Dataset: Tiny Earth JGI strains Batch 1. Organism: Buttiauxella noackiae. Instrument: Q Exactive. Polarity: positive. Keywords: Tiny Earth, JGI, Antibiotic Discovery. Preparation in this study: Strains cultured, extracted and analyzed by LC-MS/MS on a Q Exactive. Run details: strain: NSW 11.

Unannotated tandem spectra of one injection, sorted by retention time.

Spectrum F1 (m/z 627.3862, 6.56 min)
m/z (Th)|Rel. Int.
244.1347|100.0
70.0675|79.1
147.0799|20.6
504.2563|14.8
233.1338|11.6
245.1378|10.9
229.1599|10.2
86.0989|7.1
129.1054|6.7
261.1292|6.6
84.0833|6.5
227.1079|6.3
136.0789|5.4
72.0831|5.2

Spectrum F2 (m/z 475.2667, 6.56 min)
m/z (Th)|Rel. Int.
244.1346|100.0
70.0674|88.1
84.0833|17.6
147.0798|16.6
229.1598|16.3
129.1053|13.2
86.0989|12.1
245.1376|10.9
110.0741|10.2
233.1337|10.0
72.0831|9.6
136.0789|6.9
261.1292|6.9
227.1078|6.1

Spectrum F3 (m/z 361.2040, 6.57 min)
m/z (Th)|Rel. Int.
70.0674|100.0
244.1344|62.6
72.0830|28.1
84.0832|19.0
86.0988|18.6
143.1211|15.6
129.1052|15.3
229.1596|14.9
110.0740|13.3
147.0797|9.9
84.0468|9.2
116.0734|7.6
245.1365|7.1
104.0555|7.1

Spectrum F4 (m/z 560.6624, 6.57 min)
m/z (Th)|Rel. Int.
244.1343|100.0
70.0674|84.8
147.0797|24.8
233.1335|12.8
245.1380|10.7
229.1596|10.7
504.2556|10.0
227.1076|7.2
136.0788|7.0
129.1052|6.6
84.0832|6.6
261.1289|6.4
86.0988|5.7
110.0740|5.4

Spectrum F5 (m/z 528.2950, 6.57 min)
m/z (Th)|Rel. Int.
244.1345|100.0
70.0674|70.4
147.0798|19.4
504.2556|13.5
233.1336|10.9
245.1375|10.8
229.1597|10.5
84.0832|6.6
261.1290|6.5
86.0989|6.1
227.1077|6.0
110.0741|5.7
129.1053|5.5
136.0788|5.1

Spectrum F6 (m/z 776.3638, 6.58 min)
m/z (Th)|Rel. Int.
70.0676|100.0
244.1350|29.5
696.3483|13.1
129.1056|11.0
86.0991|10.9
84.0834|10.6
428.2241|10.0
226.1241|10.0
244.1712|9.0
245.1381|8.8
147.0800|8.5
136.0791|7.9
203.1077|7.1
72.0832|6.9

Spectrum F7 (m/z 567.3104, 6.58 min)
m/z (Th)|Rel. Int.
244.1344|100.0
70.0674|82.1
147.0797|25.4
233.1335|12.5
245.1381|11.5
504.2556|10.3
229.1597|8.2
261.1289|6.4
136.0788|6.4
227.1076|5.9
84.0832|5.3
86.0989|5.3
129.1052|4.7
130.0529|4.6

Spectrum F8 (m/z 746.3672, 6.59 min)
m/z (Th)|Rel. Int.
244.1346|100.0
70.0674|69.3
147.0798|28.1
233.1337|14.1
245.1383|11.1
504.2562|9.1
261.1292|6.5
227.1077|5.8
130.0530|5.5
136.0789|4.2
143.1212|4.2
72.0831|3.6
268.1714|3.1
71.0708|3.0

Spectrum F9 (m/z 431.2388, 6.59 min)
m/z (Th)|Rel. Int.
244.1342|100.0
70.0673|67.2
147.0796|13.1
84.0831|11.5
245.1379|11.1
229.1595|10.4
86.0988|10.3
129.1052|9.6
233.1334|9.4
72.0830|8.1
110.0740|7.9
261.1288|6.5
136.0787|4.9
227.1076|4.9

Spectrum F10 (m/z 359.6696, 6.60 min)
m/z (Th)|Rel. Int.
70.0674|100.0
244.1343|77.8
72.0830|31.1
143.1211|19.3
86.0988|16.1
84.0832|15.9
147.0797|12.7
129.1052|12.6
229.1596|11.7
110.0740|11.2
84.0468|9.2
245.1370|8.5
233.1335|7.5
116.0734|7.1

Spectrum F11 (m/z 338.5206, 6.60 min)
m/z (Th)|Rel. Int.
70.0675|100.0
244.1348|95.0
72.0831|32.6
143.1213|19.1
229.1599|14.3
84.0833|14.3
86.0990|14.0
147.0799|13.6
129.1054|11.9
110.0742|10.7
245.1378|10.3
233.1338|10.0
84.0469|8.2
261.1293|7.2

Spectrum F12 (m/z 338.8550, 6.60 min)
m/z (Th)|Rel. Int.
70.0674|100.0
244.1344|83.6
72.0830|35.9
143.1211|27.0
86.0989|15.5
84.0832|14.1
147.0797|13.4
229.1596|13.2
129.1053|12.6
110.0741|9.3
245.1371|8.9
84.0468|8.9
233.1335|8.2
104.0555|7.6

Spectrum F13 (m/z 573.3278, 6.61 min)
m/z (Th)|Rel. Int.
244.1341|100.0
70.0673|65.2
147.0796|23.8
233.1333|11.8
504.2549|11.6
245.1378|10.7
261.1287|6.5
227.1074|5.3
136.0786|4.5
130.0528|4.4
229.1594|4.0
84.0831|3.9
86.0988|3.7
129.1051|3.5

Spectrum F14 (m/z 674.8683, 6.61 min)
m/z (Th)|Rel. Int.
244.1346|100.0
70.0674|65.2
147.0798|24.7
504.2562|14.1
233.1337|12.6
245.1384|10.1
261.1292|6.8
227.1079|6.1
130.0530|3.6
136.0788|3.6
505.2593|3.5
86.0989|3.4
72.0831|3.4
268.1714|3.2

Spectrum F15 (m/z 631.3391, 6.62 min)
m/z (Th)|Rel. Int.
244.1345|100.0
70.0674|62.1
147.0798|21.3
504.2560|14.6
233.1337|12.3
245.1382|10.9
261.1291|6.7
227.1078|6.0
229.1598|5.1
86.0989|4.1
505.2590|4.0
129.1053|3.9
72.0831|3.7
136.0788|3.7

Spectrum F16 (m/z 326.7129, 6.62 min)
m/z (Th)|Rel. Int.
70.0673|100.0
244.1340|93.8
72.0829|40.9
143.1209|35.3
86.0987|16.2
147.0795|14.8
229.1593|14.1
84.0831|13.2
129.1051|12.0
245.1364|10.7
84.0467|9.9
110.0739|9.3
233.1332|9.1
104.0554|8.8

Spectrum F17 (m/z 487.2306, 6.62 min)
m/z (Th)|Rel. Int.
244.1343|100.0
70.0673|55.1
147.0797|16.2
245.1379|10.9
233.1335|10.6
229.1596|7.4
261.1288|6.4
84.0832|6.2
227.1076|5.4
86.0988|5.3
129.1052|5.0
110.0740|4.6
136.0787|4.5
72.0830|4.3

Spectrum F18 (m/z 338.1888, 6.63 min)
m/z (Th)|Rel. Int.
70.0674|100.0
244.1344|86.9
72.0830|35.4
143.1211|25.7
86.0988|16.1
229.1596|15.1
84.0832|14.1
147.0797|13.7
129.1052|12.7
110.0740|9.5
245.1369|9.4
233.1335|9.0
84.0468|8.9
104.0555|8.7

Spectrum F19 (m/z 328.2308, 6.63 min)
m/z (Th)|Rel. Int.
70.0673|100.0
244.1342|74.8
72.0830|39.5
143.1210|28.1
86.0988|16.2
84.0831|13.3
147.0796|13.0
229.1595|11.7
129.1052|11.6
84.0468|9.5
110.0740|9.2
116.0734|8.4
104.0555|8.2
245.1367|8.0

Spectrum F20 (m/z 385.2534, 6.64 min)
m/z (Th)|Rel. Int.
244.1344|100.0
70.0674|82.4
72.0830|18.0
229.1596|13.4
86.0988|12.7
84.0832|12.5
147.0797|11.9
129.1053|11.0
245.1372|10.9
110.0740|10.5
143.1211|9.1
233.1335|9.1
116.0734|6.6
84.0468|6.5

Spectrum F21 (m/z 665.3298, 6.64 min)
m/z (Th)|Rel. Int.
244.1346|100.0
70.0674|50.9
147.0798|19.4
504.2562|14.0
233.1338|11.7
245.1384|10.7
261.1292|6.8
227.1079|5.3
505.2594|4.1
136.0789|3.7
86.0989|3.2
129.1054|3.1
268.1715|3.0

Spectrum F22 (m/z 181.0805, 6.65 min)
m/z (Th)|Rel. Int.
169.0797|100.0
70.0673|66.8
143.1210|64.9
98.9779|61.2
72.0830|37.4
86.0988|28.8
171.1165|27.0
116.9887|19.3
149.0266|17.2
116.0734|16.3
104.0554|12.9
170.0831|11.2
132.9612|9.8
125.0738|9.0

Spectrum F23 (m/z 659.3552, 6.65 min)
m/z (Th)|Rel. Int.
244.1344|100.0
70.0674|66.6
147.0797|25.0
233.1336|14.2
504.2558|12.5
245.1382|10.3
261.1290|6.8
227.1077|6.5
136.0788|4.6
129.1053|3.6
130.0529|3.5
72.0830|3.5
86.0989|3.4
505.2590|3.2

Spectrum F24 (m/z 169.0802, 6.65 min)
m/z (Th)|Rel. Int.
169.0798|100.0
98.9779|84.7
143.1211|73.6
70.0674|56.9
72.0830|32.0
116.9888|28.2
86.0988|26.8
149.0267|21.2
104.0555|18.3
116.0734|17.3
132.9613|13.0
84.0468|7.6
125.0739|7.3
129.1053|7.0

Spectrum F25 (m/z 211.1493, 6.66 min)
m/z (Th)|Rel. Int.
181.1009|100.0
70.0673|25.3
143.1210|17.6
72.0829|11.1
182.1045|10.1
211.1485|8.7
86.0988|8.6
125.0738|6.2
171.1165|6.0
197.1326|5.9
98.9779|4.8
104.0554|4.8
116.0733|4.8
84.0467|3.2

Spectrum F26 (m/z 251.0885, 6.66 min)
m/z (Th)|Rel. Int.
181.1010|100.0
70.0673|49.5
244.1342|28.1
143.1210|25.4
72.0830|17.5
86.0988|12.0
182.1045|9.3
104.0555|9.0
229.1594|8.3
171.1165|8.0
116.0734|7.5
211.1486|6.4
84.0831|6.3
125.0738|6.0

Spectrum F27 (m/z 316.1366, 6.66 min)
m/z (Th)|Rel. Int.
70.0673|100.0
244.1342|76.3
72.0830|34.7
143.1210|29.5
86.0988|20.3
229.1594|18.2
84.0831|15.1
129.1051|14.6
104.0554|12.7
147.0796|12.1
116.0733|11.2
110.0739|10.6
84.0467|10.0
244.1699|9.5

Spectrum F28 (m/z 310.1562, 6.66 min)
m/z (Th)|Rel. Int.
70.0673|100.0
244.1343|64.5
72.0830|36.6
143.1211|32.7
86.0988|19.1
229.1595|15.7
84.0832|14.7
129.1052|13.9
104.0555|13.2
147.0796|11.8
116.0734|10.9
84.0468|9.9
110.0740|9.5
56.0515|9.0

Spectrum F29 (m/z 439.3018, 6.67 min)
m/z (Th)|Rel. Int.
244.1344|100.0
70.0674|78.0
229.1597|17.0
86.0989|13.8
84.0832|12.4
147.0797|12.2
129.1053|11.8
245.1374|10.9
72.0830|10.6
110.0741|9.7
233.1335|9.6
261.1290|7.0
244.1699|7.0
136.0788|6.3

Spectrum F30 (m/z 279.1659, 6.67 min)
m/z (Th)|Rel. Int.
70.0673|100.0
244.1344|60.2
143.1211|35.6
72.0830|33.3
86.0988|22.3
229.1596|17.3
104.0555|15.8
84.0832|15.2
116.0734|14.4
129.1052|14.1
244.1703|10.3
147.0796|10.3
136.0787|10.2
171.1166|9.8

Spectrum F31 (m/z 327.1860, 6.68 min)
m/z (Th)|Rel. Int.
70.0673|100.0
244.1342|63.9
72.0830|28.7
86.0988|20.3
143.1210|19.8
229.1595|18.9
129.1051|16.1
84.0831|16.0
104.0554|14.8
110.0739|12.0
116.0734|11.2
244.1702|10.5
56.0515|9.6
84.0468|9.5

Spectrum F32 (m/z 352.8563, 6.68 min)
m/z (Th)|Rel. Int.
70.0674|100.0
244.1345|62.7
72.0830|23.4
86.0989|18.6
84.0832|16.0
229.1597|15.6
129.1053|14.6
143.1212|11.9
110.0740|11.4
104.0555|10.1
56.0515|8.9
147.0797|8.8
116.0735|8.7
84.0468|8.3

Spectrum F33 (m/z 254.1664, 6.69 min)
m/z (Th)|Rel. Int.
181.1009|100.0
70.0673|33.8
182.1044|10.2
72.0829|10.1
244.1340|10.1
143.1210|9.5
125.0738|7.9
86.0988|7.7
104.0554|7.2
116.0733|5.2
84.0831|4.6
229.1592|4.5
129.1051|3.9
84.0467|3.9

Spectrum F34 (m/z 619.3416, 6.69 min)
m/z (Th)|Rel. Int.
244.1346|100.0
70.0674|75.3
147.0798|21.8
504.2561|12.4
233.1337|11.6
245.1376|10.6
229.1598|7.6
129.1053|6.8
203.1073|6.7
227.1079|6.6
86.0989|6.5
261.1292|6.1
84.0833|5.9
136.0788|5.4

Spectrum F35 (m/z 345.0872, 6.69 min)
m/z (Th)|Rel. Int.
70.0673|100.0
244.1343|55.9
72.0830|24.3
86.0988|21.7
229.1595|21.5
84.0832|16.7
129.1052|15.9
143.1211|14.3
104.0555|13.9
110.0740|11.7
244.1703|10.4
116.0734|10.2
56.0515|10.0
84.0468|8.5

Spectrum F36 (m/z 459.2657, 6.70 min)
m/z (Th)|Rel. Int.
70.0674|100.0
244.1345|93.8
229.1597|19.6
86.0989|16.5
84.0832|14.4
147.0797|14.1
129.1053|13.7
72.0830|13.2
110.0741|12.2
245.1373|10.3
233.1336|8.6
136.0788|8.1
244.1701|7.9
116.0735|7.3

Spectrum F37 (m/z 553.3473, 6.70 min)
m/z (Th)|Rel. Int.
70.0674|100.0
244.1345|92.0
147.0797|20.0
229.1597|15.2
129.1053|11.7
84.0832|11.5
244.1702|11.2
86.0989|10.3
245.1374|10.0
504.2556|8.6
233.1335|8.6
72.0830|8.5
110.0741|8.2
203.1072|7.5

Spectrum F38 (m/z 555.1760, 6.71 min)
m/z (Th)|Rel. Int.
70.0674|100.0
244.1344|94.2
147.0797|19.5
229.1597|16.6
129.1053|11.8
84.0832|11.4
86.0989|10.8
245.1373|10.6
504.2557|10.1
244.1701|10.0
233.1335|9.4
72.0830|9.1
203.1071|9.0
110.0740|8.7

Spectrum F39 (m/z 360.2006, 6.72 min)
m/z (Th)|Rel. Int.
70.0674|100.0
244.1345|42.3
229.1597|21.3
86.0989|21.0
72.0830|19.1
84.0832|17.2
129.1053|15.9
110.0741|12.6
104.0556|11.2
244.1706|10.3
56.0515|9.5
116.0735|9.3
285.0641|8.2
84.0468|7.7

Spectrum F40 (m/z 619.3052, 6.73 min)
m/z (Th)|Rel. Int.
70.0674|100.0
244.1346|97.7
147.0798|23.4
229.1598|12.3
129.1053|10.7
86.0989|10.6
504.2557|10.3
245.1376|9.8
84.0833|9.3
233.1336|9.3
203.1073|9.2
72.0831|7.9
136.0789|7.8
573.3262|6.8

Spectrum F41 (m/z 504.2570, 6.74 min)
m/z (Th)|Rel. Int.
70.0673|100.0
244.1342|48.5
229.1594|20.2
84.0831|16.2
129.1051|15.5
86.0988|14.6
72.0829|14.1
244.1702|13.7
110.0739|12.3
147.0796|10.6
136.0786|9.5
120.0835|6.6
203.1069|6.5
217.1380|6.0

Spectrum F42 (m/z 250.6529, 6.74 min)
m/z (Th)|Rel. Int.
181.1010|100.0
70.0673|68.9
104.0555|22.1
86.0988|19.4
211.1486|14.3
56.0515|10.5
72.0830|10.3
116.0734|10.1
182.1046|9.7
84.0832|9.6
229.1594|8.2
129.1052|8.1
125.0738|7.3
244.1704|6.7

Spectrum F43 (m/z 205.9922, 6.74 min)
m/z (Th)|Rel. Int.
181.1009|100.0
70.0673|38.0
86.0988|17.7
98.9779|10.5
182.1044|9.9
56.0514|9.0
72.0829|7.4
104.0554|5.7
84.0831|5.5
125.0738|4.4
116.0733|3.8
84.0467|3.6

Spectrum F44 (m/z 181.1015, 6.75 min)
m/z (Th)|Rel. Int.
181.1014|100.0
98.9781|34.0
70.0675|28.0
86.0990|18.3
169.0800|16.9
104.0557|16.1
116.9889|10.2
116.0736|7.5
132.9614|4.7
72.0831|4.3
56.0516|3.7
84.0833|2.9
149.0269|2.8
129.1054|2.7

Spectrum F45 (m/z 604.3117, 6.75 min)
m/z (Th)|Rel. Int.
70.0673|100.0
244.1343|57.1
147.0796|17.4
229.1595|16.6
129.1052|12.5
84.0831|11.7
86.0988|10.9
72.0830|10.3
136.0787|7.8
110.0740|7.7
120.0836|6.8
245.1369|6.5
183.1532|6.5
227.1075|6.3

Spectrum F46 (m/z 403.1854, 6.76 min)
m/z (Th)|Rel. Int.
70.0673|100.0
244.1342|31.1
86.0988|20.5
229.1594|18.6
72.0829|17.0
84.0831|16.5
129.1051|15.7
110.0739|13.5
116.0733|7.9
244.1702|7.9
120.0836|7.8
84.0467|7.1
272.1408|6.8
136.0786|6.7

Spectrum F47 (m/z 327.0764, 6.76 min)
m/z (Th)|Rel. Int.
70.0673|100.0
104.0555|21.0
86.0988|19.5
56.0515|19.0
84.0832|16.8
72.0830|15.8
129.1052|13.8
229.1593|11.5
244.1341|11.1
61.0127|10.2
110.0740|9.3
244.1703|8.0
116.0734|7.9
120.0836|7.4

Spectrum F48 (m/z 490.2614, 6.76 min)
m/z (Th)|Rel. Int.
70.0673|100.0
244.1342|42.0
229.1594|18.2
72.0829|15.4
84.0831|15.2
86.0988|14.7
129.1051|13.5
110.0740|12.6
244.1703|12.2
147.0796|10.3
136.0787|8.3
84.0467|6.3
120.0836|6.1
183.1532|5.7

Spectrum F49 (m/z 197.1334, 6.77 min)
m/z (Th)|Rel. Int.
181.1007|100.0
70.0672|84.4
98.9778|42.3
86.0987|32.4
169.0795|21.8
104.0553|19.8
56.0514|19.6
72.0828|13.8
116.0732|13.1
84.0830|9.6
182.1042|8.9
132.9610|7.6
84.0467|6.4
129.1050|6.0

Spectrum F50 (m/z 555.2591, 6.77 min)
m/z (Th)|Rel. Int.
70.0673|100.0
244.1341|46.1
229.1593|15.3
147.0795|14.3
129.1051|13.9
84.0831|13.7
72.0829|11.8
244.1701|10.6
86.0987|10.3
110.0739|7.9
136.0786|7.5
120.0835|6.9
183.1531|5.6
245.1364|5.5

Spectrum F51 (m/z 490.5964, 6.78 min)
m/z (Th)|Rel. Int.
70.0673|100.0
244.1342|52.9
229.1594|20.4
72.0829|16.1
84.0831|15.4
86.0988|15.2
129.1051|14.8
244.1702|14.7
110.0739|12.8
147.0796|12.0
136.0786|8.5
120.0836|6.7
183.1532|6.3
84.0467|6.3

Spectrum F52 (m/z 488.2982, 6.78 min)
m/z (Th)|Rel. Int.
70.0673|100.0
244.1344|65.2
229.1596|24.4
244.1704|17.5
72.0830|17.5
86.0988|16.0
84.0832|15.7
129.1052|15.4
110.0740|13.0
147.0797|12.4
136.0787|8.6
245.1363|8.1
183.1533|7.0
211.1487|6.9

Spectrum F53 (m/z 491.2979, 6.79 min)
m/z (Th)|Rel. Int.
70.0674|100.0
244.1343|43.2
72.0830|16.1
84.0832|15.6
86.0988|15.0
229.1595|14.6
129.1052|13.4
110.0740|11.9
244.1703|11.2
147.0797|10.9
136.0787|7.0
84.0468|6.2
120.0836|5.9
183.1533|5.0

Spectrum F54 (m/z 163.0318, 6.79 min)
m/z (Th)|Rel. Int.
98.9778|100.0
70.0673|64.6
86.0987|22.5
56.0514|20.8
104.0553|19.6
72.0829|11.4
116.0732|10.3
132.9611|8.5
158.9998|7.3
84.0831|6.8
116.9886|5.7
84.0467|4.9
61.0127|4.9
149.0264|4.7

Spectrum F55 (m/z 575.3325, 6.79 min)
m/z (Th)|Rel. Int.
70.0673|100.0
244.1342|73.0
147.0796|23.2
229.1594|15.0
129.1051|14.2
84.0831|14.0
72.0829|11.9
86.0988|11.3
110.0739|8.4
245.1367|8.1
120.0836|7.8
227.1074|7.3
136.0786|7.2
183.1532|6.6

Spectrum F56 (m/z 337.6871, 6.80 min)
m/z (Th)|Rel. Int.
70.0672|100.0
104.0553|21.9
56.0514|20.8
84.0830|16.7
86.0987|16.7
72.0829|14.7
244.1340|14.7
129.1050|13.5
229.1591|12.1
61.0126|11.4
244.1702|10.3
110.0739|8.3
120.0835|7.1
84.0467|6.4

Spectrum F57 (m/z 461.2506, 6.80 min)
m/z (Th)|Rel. Int.
70.0673|100.0
244.1342|44.6
72.0830|17.8
86.0988|16.8
84.0831|15.3
229.1594|14.4
129.1052|13.5
110.0740|12.7
147.0796|9.6
244.1702|9.1
84.0468|7.0
120.0836|6.4
136.0787|6.3
272.1407|5.7

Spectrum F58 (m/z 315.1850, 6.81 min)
m/z (Th)|Rel. Int.
70.0672|100.0
104.0553|24.7
86.0986|20.0
56.0514|19.0
244.1338|17.5
84.0830|16.3
72.0828|15.3
229.1590|15.0
129.1049|14.0
244.1700|12.2
61.0126|11.2
110.0738|8.1
120.0834|7.8
116.0732|7.5

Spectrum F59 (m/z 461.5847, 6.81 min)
m/z (Th)|Rel. Int.
70.0673|100.0
244.1341|58.7
72.0829|18.5
229.1593|17.9
86.0987|17.0
84.0831|15.6
129.1051|14.7
110.0739|13.4
244.1700|11.9
147.0795|10.9
272.1406|7.7
84.0467|7.1
136.0786|6.9
245.1364|6.7

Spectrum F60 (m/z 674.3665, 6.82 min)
m/z (Th)|Rel. Int.
70.0673|100.0
244.1342|61.0
147.0796|30.1
129.1052|15.5
84.0831|12.1
631.3345|9.2
120.0836|8.7
227.1075|8.0
72.0830|7.5
130.0528|6.9
183.1281|6.6
136.0787|6.5
245.1369|6.5
229.1595|6.4

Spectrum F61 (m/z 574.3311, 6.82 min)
m/z (Th)|Rel. Int.
70.0673|100.0
244.1341|87.6
147.0795|27.9
129.1051|13.9
229.1593|13.9
72.0829|13.8
84.0831|13.5
86.0987|11.0
227.1073|9.9
245.1366|9.9
136.0786|8.3
120.0835|8.3
110.0739|7.5
183.1531|6.8

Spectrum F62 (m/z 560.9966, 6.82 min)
m/z (Th)|Rel. Int.
70.0673|100.0
244.1340|62.2
147.0795|19.8
72.0829|14.0
229.1593|13.5
84.0831|13.5
129.1051|12.8
244.1698|10.4
86.0987|9.1
136.0786|8.4
227.1073|7.9
245.1364|7.1
120.0835|7.0
110.0739|6.2

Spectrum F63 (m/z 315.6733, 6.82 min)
m/z (Th)|Rel. Int.
70.0674|100.0
104.0555|30.5
244.1344|22.1
56.0515|20.1
86.0989|19.5
229.1596|16.3
84.0832|15.7
72.0830|14.9
129.1052|14.7
244.1706|14.2
61.0127|12.2
110.0740|8.2
120.0837|7.7
116.0734|7.5

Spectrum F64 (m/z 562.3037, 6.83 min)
m/z (Th)|Rel. Int.
70.0673|100.0
244.1341|53.6
147.0795|17.6
72.0829|14.2
84.0831|13.5
244.1700|13.1
129.1051|12.7
229.1593|10.3
86.0987|8.2
136.0786|8.1
227.1075|7.7
120.0835|6.7
245.1362|6.2
217.1380|5.7

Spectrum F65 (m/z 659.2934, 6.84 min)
m/z (Th)|Rel. Int.
70.0673|100.0
244.1342|63.1
147.0796|27.1
129.1051|13.9
72.0830|11.2
84.0831|10.8
136.0787|10.6
227.1074|10.5
169.1372|8.9
631.3354|8.4
120.0836|8.4
245.1367|7.8
229.1594|6.8
116.0734|6.4

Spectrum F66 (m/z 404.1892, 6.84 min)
m/z (Th)|Rel. Int.
70.0672|100.0
244.1339|63.5
72.0828|22.4
86.0987|20.4
229.1591|18.8
84.0830|16.5
129.1050|15.5
110.0738|14.0
244.1697|10.9
272.1405|9.0
147.0794|7.9
120.0834|7.9
84.0466|7.3
245.1358|7.3

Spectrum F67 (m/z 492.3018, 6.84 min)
m/z (Th)|Rel. Int.
70.0672|100.0
244.1339|71.9
72.0828|21.0
147.0794|16.5
229.1591|15.6
244.1696|15.4
84.0830|14.8
129.1050|14.1
86.0987|13.2
110.0738|11.6
227.1072|8.6
245.1360|8.5
136.0784|8.3
120.0834|6.6

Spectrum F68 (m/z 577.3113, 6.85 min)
m/z (Th)|Rel. Int.
70.0672|100.0
244.1339|86.8
147.0794|29.7
72.0829|17.8
227.1074|13.3
129.1050|12.4
84.0830|11.3
136.0785|11.2
229.1592|10.2
169.1370|9.9
245.1366|9.4
86.0987|9.0
197.1325|7.9
120.0835|7.6

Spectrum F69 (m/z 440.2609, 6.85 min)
m/z (Th)|Rel. Int.
70.0672|100.0
244.1339|56.1
72.0828|26.3
86.0987|17.0
84.0830|15.1
229.1591|13.8
129.1050|13.6
244.1698|13.2
110.0738|12.1
147.0794|10.6
227.1072|7.8
136.0785|7.6
84.0467|6.9
116.0732|6.4

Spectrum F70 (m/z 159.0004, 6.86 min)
m/z (Th)|Rel. Int.
98.9778|100.0
70.0673|55.1
104.0553|25.7
56.0514|22.1
86.0987|20.8
72.0829|11.9
116.0733|9.1
158.9998|8.0
132.9611|7.8
84.0467|6.8
116.9886|6.8
84.0831|5.9
149.0264|5.1
101.0108|4.6

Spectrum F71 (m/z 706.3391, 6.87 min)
m/z (Th)|Rel. Int.
70.0673|100.0
244.1343|73.9
147.0797|38.3
129.1052|22.2
84.0832|15.3
120.0837|12.4
130.0529|10.7
631.3362|9.8
245.1369|8.6
227.1074|6.9
244.1699|5.5
630.3368|5.3
183.1281|5.1
229.1595|4.6

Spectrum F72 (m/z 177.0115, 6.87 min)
m/z (Th)|Rel. Int.
70.0672|100.0
98.9777|95.3
56.0514|38.7
86.0987|36.2
104.0552|34.1
72.0828|20.2
169.0793|14.3
116.0731|11.4
84.0466|11.0
84.0830|10.7
132.9609|9.9
116.9884|7.2
61.0126|6.7
158.9996|5.5

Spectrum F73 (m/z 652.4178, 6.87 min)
m/z (Th)|Rel. Int.
70.0673|100.0
244.1341|48.0
147.0796|24.3
72.0829|17.8
136.0787|15.1
169.1372|12.7
129.1051|12.6
227.1075|11.2
84.0831|9.7
116.0734|9.1
197.1327|7.9
120.0836|7.4
233.1332|6.1
261.1286|6.0

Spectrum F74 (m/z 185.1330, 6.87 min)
m/z (Th)|Rel. Int.
70.0672|100.0
98.9778|70.3
104.0553|44.7
56.0514|37.9
86.0987|36.0
72.0829|19.6
181.1008|18.5
169.0795|16.8
116.0732|12.8
84.0831|11.7
84.0467|11.0
183.1529|10.8
132.9611|10.8
129.1050|7.4

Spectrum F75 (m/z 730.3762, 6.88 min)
m/z (Th)|Rel. Int.
70.0675|100.0
244.1348|19.5
86.0990|12.6
129.1055|9.9
428.2238|9.6
110.0742|9.5
244.1711|9.1
84.0833|8.8
203.1075|8.2
72.0831|7.3
183.1537|7.0
147.0799|6.9
136.0790|6.8
159.0955|6.4

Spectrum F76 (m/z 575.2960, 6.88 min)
m/z (Th)|Rel. Int.
70.0672|100.0
244.1338|82.6
147.0794|31.0
72.0828|22.5
227.1071|13.8
136.0785|12.2
169.1370|11.2
129.1050|9.8
84.0830|9.2
197.1325|9.2
245.1365|9.1
183.1530|9.0
211.1483|9.0
86.0987|8.9

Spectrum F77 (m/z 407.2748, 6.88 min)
m/z (Th)|Rel. Int.
70.0672|100.0
244.1337|93.7
72.0828|29.4
86.0986|19.7
229.1590|17.1
84.0830|15.4
129.1049|13.9
147.0793|12.8
110.0737|12.7
244.1693|12.7
211.1482|11.1
245.1361|10.7
227.1070|8.7
116.0731|8.5

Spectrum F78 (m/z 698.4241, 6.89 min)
m/z (Th)|Rel. Int.
244.1342|100.0
70.0673|95.7
147.0796|42.3
129.1052|23.0
84.0831|15.2
120.0836|12.9
245.1370|12.1
130.0528|10.3
630.3365|10.3
227.1077|9.3
631.3375|7.4
244.1696|6.7
391.2054|5.9
222.1284|5.8

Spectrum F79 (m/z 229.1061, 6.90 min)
m/z (Th)|Rel. Int.
70.0672|100.0
211.1483|43.1
104.0554|30.8
86.0987|29.9
56.0514|28.0
72.0829|17.9
84.0831|12.3
84.0467|12.0
183.1530|11.5
116.0733|7.6
129.1050|7.5
98.9778|6.6
61.0127|5.5
120.0835|5.2

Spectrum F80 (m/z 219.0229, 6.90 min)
m/z (Th)|Rel. Int.
70.0673|100.0
211.1484|52.3
86.0987|33.5
104.0554|31.6
56.0514|25.5
72.0829|18.4
183.1530|13.1
84.0467|12.7
84.0831|11.0
98.9778|9.5
116.0733|8.4
181.1009|7.8
129.1051|7.4
212.1520|6.0

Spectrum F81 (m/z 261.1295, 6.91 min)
m/z (Th)|Rel. Int.
70.0672|100.0
104.0553|37.4
56.0514|25.8
86.0986|22.5
244.1338|22.4
72.0828|21.9
84.0830|15.4
244.1699|14.6
84.0466|14.2
129.1049|11.6
229.1590|9.8
116.0732|8.9
120.0834|7.3
211.1482|7.3

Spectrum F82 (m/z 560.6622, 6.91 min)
m/z (Th)|Rel. Int.
70.0671|100.0
244.1336|73.6
147.0792|27.3
72.0827|22.5
211.1481|11.2
183.1528|10.5
227.1068|9.7
84.0829|9.2
129.1049|8.4
86.0986|8.3
245.1362|8.2
244.1689|8.0
136.0783|8.0
169.1368|7.6

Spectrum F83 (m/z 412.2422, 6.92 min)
m/z (Th)|Rel. Int.
244.1337|100.0
70.0672|78.0
72.0828|23.7
211.1482|15.1
86.0986|14.5
147.0793|14.2
229.1590|12.5
244.1690|11.6
84.0829|11.4
245.1362|11.4
129.1049|10.4
183.1528|10.2
110.0737|8.8
227.1069|6.9

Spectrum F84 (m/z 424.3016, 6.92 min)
m/z (Th)|Rel. Int.
70.0672|100.0
244.1337|99.9
72.0828|30.1
86.0986|18.6
147.0793|17.8
211.1482|16.4
84.0830|14.8
129.1049|13.3
244.1692|12.3
229.1590|11.9
183.1529|11.9
110.0737|11.5
245.1364|11.3
227.1069|8.1

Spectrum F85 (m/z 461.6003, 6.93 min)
m/z (Th)|Rel. Int.
70.0673|100.0
244.1339|81.1
72.0829|27.7
147.0795|18.6
86.0987|14.8
84.0831|12.3
211.1484|11.8
129.1051|10.7
244.1695|10.0
110.0739|9.1
183.1531|9.1
245.1367|8.2
229.1592|7.6
227.1072|6.0

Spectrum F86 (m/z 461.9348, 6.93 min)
m/z (Th)|Rel. Int.
70.0673|100.0
244.1340|77.0
72.0829|27.5
147.0796|19.6
86.0988|15.2
84.0831|12.3
211.1485|11.5
129.1051|10.5
244.1698|9.9
183.1531|9.1
110.0739|8.9
245.1367|7.7
229.1593|7.0
84.0467|5.7

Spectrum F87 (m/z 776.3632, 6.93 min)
m/z (Th)|Rel. Int.
70.0675|100.0
244.1348|13.1
244.1712|12.6
86.0990|11.3
129.1055|10.6
428.2237|10.3
84.0833|9.1
203.1075|8.8
183.1536|7.7
136.0790|7.5
72.0832|6.8
110.0742|6.8
217.1388|6.8
226.1239|6.6

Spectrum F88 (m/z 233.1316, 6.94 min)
m/z (Th)|Rel. Int.
70.0672|100.0
211.1483|32.4
56.0514|30.8
86.0987|26.8
104.0554|22.5
72.0829|18.8
84.0467|13.5
84.0831|11.2
183.1530|9.9
129.1050|5.7
61.0127|5.3
130.0527|5.1
229.1591|4.9
116.0732|4.8

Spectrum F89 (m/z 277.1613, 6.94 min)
m/z (Th)|Rel. Int.
70.0674|100.0
104.0556|56.4
244.1348|43.9
244.1710|30.0
56.0516|27.8
86.0990|22.2
72.0831|19.9
229.1599|17.0
84.0833|15.1
129.1054|14.6
211.1490|14.2
84.0469|11.1
217.1385|10.5
61.0128|8.7

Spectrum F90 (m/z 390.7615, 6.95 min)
m/z (Th)|Rel. Int.
70.0672|100.0
244.1339|89.3
72.0828|27.1
86.0987|22.2
229.1591|16.9
84.0830|16.6
129.1050|15.7
244.1695|13.8
211.1483|13.8
110.0738|13.5
147.0794|11.0
183.1530|9.9
245.1363|9.9
120.0834|8.4

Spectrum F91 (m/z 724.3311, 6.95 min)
m/z (Th)|Rel. Int.
70.0675|100.0
244.1347|55.2
147.0799|23.1
129.1054|16.1
84.0833|12.4
120.0838|10.6
245.1375|10.4
86.0990|8.6
428.2234|8.2
244.1707|7.4
110.0742|6.6
217.1386|6.4
130.0530|5.8
227.1079|5.6
